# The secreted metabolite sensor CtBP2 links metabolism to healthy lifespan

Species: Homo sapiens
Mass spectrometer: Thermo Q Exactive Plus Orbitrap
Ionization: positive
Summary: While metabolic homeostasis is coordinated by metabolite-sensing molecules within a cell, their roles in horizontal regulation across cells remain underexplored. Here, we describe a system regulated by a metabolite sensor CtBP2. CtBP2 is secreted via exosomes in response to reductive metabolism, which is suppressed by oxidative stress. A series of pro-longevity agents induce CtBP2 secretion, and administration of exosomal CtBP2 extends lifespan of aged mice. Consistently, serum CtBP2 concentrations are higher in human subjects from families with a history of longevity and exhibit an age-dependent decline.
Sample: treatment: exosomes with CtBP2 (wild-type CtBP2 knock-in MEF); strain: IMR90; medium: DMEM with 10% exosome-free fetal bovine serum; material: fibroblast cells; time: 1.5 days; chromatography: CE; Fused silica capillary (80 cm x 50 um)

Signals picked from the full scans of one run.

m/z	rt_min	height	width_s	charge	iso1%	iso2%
264.046	17.13	2.2e4	9	1	23	-
216.058	17.13	1.8e4	6	-	-	-
123.055	17.13	1.3e4	5	-	-	-
285.069	17.14	3.2e4	9	2	19	-
132.958	17.14	2.2e4	16	-	-	-
216.069	17.14	1.5e4	2	-	-	-
165.523	17.14	1.2e4	11	-	-	-
258.158	17.15	1.8e4	6	-	-	-
260.114	17.16	8.3e4	12	-	-	-
258.117	17.16	4.8e4	11	-	-	-
286.104	17.16	1.8e4	11	-	-	-
258.063	17.16	1.4e4	3	-	-	-
375.188	17.17	2.8e4	11	-	-	-
258.119	17.18	2.2e4	11	-	-	-
194.117	17.18	2.1e4	90	-	-	-
343.552	17.18	1.2e4	8	-	-	-
123.055	17.19	1.5e4	4	-	-	-
113.059	17.20	1.3e4	31	-	-	-
333.569	17.24	3.0e4	10	-	-	-
145.049	17.24	1.3e4	12	-	-	-
664.617	17.24	1.3e4	15	-	-	-
359.520	17.25	3.1e4	10	2	26	-
114.091	17.28	8.4e4	4	-	-	-
118.086	17.30	1.4e5	13	-	-	-
283.010	17.30	9.8e4	5	1	6	14
202.059	17.30	2.5e4	2	-	-	-
338.596	17.30	1.5e4	4	-	-	-
141.091	17.30	1.2e4	10	-	-	-
83.049	17.31	5.4e4	2	-	-	-
87.080	17.31	3.9e4	31	-	-	-
224.128	17.31	2.8e4	77	1	17	-
541.600	17.31	2.7e4	4	1	19	-
114.091	17.31	9.4e4	5	1	6	-
87.044	17.31	4.9e4	3	-	-	-
75.044	17.31	2.0e4	3	-	-	-
267.038	17.31	1.6e4	3	-	-	-
69.033	17.32	1.5e5	2	-	-	-
424.102	17.32	7.6e4	7	-	-	-
210.046	17.33	1.2e5	5	-	-	-
293.099	17.33	6.3e4	5	2	29	-
